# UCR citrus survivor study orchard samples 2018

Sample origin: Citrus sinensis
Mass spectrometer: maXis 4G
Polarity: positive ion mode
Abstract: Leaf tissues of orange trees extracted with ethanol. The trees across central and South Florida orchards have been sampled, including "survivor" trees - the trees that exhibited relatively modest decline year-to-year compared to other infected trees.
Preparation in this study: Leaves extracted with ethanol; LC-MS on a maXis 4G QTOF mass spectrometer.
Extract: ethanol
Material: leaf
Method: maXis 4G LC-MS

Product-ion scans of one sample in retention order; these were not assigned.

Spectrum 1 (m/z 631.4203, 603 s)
strong (>30%): 631.4197
medium (5-30%): 115.9669 122.9674 139.0047 169.1240 185.0624 191.1127 207.0736 275.1303 297.1639 298.1694 314.8186 317.2119 335.2523 343.0318 353.1913 475.3759 479.1292 481.2755 539.2504 603.6472 610.7908 613.2329
weak (<5%): 203.0226 257.0176 267.1227 314.9889 470.2715

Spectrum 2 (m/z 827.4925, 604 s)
strong (>30%): 827.4942
medium (5-30%): 519.2934 549.2668
weak (<5%): 97.1033 223.1297 263.2435 277.1016 282.8319 288.0887 319.1888 331.1884 331.2176 335.2604 350.2043 415.2757 437.1428 463.1981 520.3011 521.3033 536.2741 550.2534 557.2712 631.3822 645.4634 659.1142 793.5531 824.5398 825.4248

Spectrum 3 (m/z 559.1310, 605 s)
strong (>30%): 559.1322
medium (5-30%): 225.0444 557.3809
weak (<5%): 124.9850 137.1270 162.9812 182.0142 223.0620 233.1541 245.2258 288.3253 297.2680 301.0583 305.1257 322.1120 327.1823 356.0765 356.2551 371.1158 373.0992 424.8345 448.4553 449.1754 498.2987 514.6575 539.0345 539.2476 556.2935

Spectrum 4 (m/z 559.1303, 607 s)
strong (>30%): 557.3815 559.1337
medium (5-30%): 113.0268 124.0894 147.1201 149.1317 152.1167 177.0548 198.0499 209.0786 210.1179 225.0476 296.1128 303.0618 305.0820 305.1201 332.1252 335.2542 341.9451 342.6948 356.0638 356.3282 359.2304 395.1744 459.2596 473.3617 557.0685 557.2957

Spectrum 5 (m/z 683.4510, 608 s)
strong (>30%): 681.4252 683.4481
medium (5-30%): 81.0678 137.0557 257.1126 313.1826 382.1774 405.2249 406.2115 425.1689 454.1786 461.2412 487.1734 508.2805 551.2388 563.2647 564.2638 567.2763 580.2722 598.2751 599.2827 599.3430 607.2747 641.2897 663.2841 663.4219 664.2802 681.3000

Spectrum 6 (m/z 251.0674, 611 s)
strong (>30%): 251.0637
medium (5-30%): 105.0309 113.0618 135.1136 149.9605 164.9905 191.0830 192.0302 195.0650 195.0964 209.0786 213.0765 219.8810 234.1538
weak (<5%): 137.0619 139.9650

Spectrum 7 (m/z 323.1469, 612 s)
strong (>30%): 323.1453
medium (5-30%): 109.1035 137.0532 149.0582 183.0793 201.1593 213.0554 214.9380 216.0455 229.0485 239.0699 241.0484 243.0684 256.0670 261.1040 281.0841 292.1896 296.1411 297.1068 299.0870
weak (<5%): 137.1317 148.9214 158.0342 195.0889 281.0573 298.1429 321.1354 321.2033

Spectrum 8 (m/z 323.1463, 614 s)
strong (>30%): 323.1484
medium (5-30%): 115.0576 175.0767 185.0598 205.9877 227.0783 229.0488 239.0675 241.0474 255.0678 266.0592 281.0854 285.1144 287.9877 299.0855 321.1236 321.1825
weak (<5%): 108.0564 123.0415 147.0408 169.0169 169.0879 197.1008 202.1628 207.0995 271.1000 307.2695 313.1296

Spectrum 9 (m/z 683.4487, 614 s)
strong (>30%): 683.4473
medium (5-30%): 349.1991 350.2053 405.2285 681.4586
weak (<5%): 81.0699 218.1221 229.0833 252.0727 260.0947 323.1403 323.2234 324.1295 335.2513 336.2634 416.5000 457.2621 461.1985 502.2737 523.1929 555.3708 591.4189 622.2560 635.8146 650.3317 680.5015 681.3616 681.4218

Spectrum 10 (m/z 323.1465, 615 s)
strong (>30%): 323.1483
medium (5-30%): 168.0597 201.1681 227.0742 281.0786 282.0848 299.0878
weak (<5%): 81.0717 135.0788 137.0922 147.0448 165.0716 177.0882 184.0801 193.0779 206.0659 226.1730 230.1581 241.0531 260.1353 266.1157 271.0954 288.1224 297.1272 303.0198 314.3302 319.0670 321.2121

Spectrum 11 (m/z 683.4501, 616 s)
strong (>30%): 683.4482
medium (5-30%): 229.0862 335.2572 349.1978 502.2770 502.7853 614.2451 681.4235
weak (<5%): 93.0702 137.0548 161.0827 323.1599 323.2211 345.3588 347.1980 350.1990 381.2893 391.2085 405.2224 406.2277 504.3740 507.3347 511.2812 589.2769 613.2394 641.2146 643.2856 681.3792

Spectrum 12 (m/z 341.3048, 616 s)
strong (>30%): 341.3077
medium (5-30%): 83.0843 85.1021 95.0787 111.1185 113.1320 131.1084 146.9641 150.0646 151.8742 179.0421 193.0467 193.0875 209.0860 212.0824 213.0590 214.0645 228.0914 239.0937 251.0858 268.1214 283.1138 285.0687 339.1104 339.1623
weak (<5%): 184.0754 300.0452 339.2177
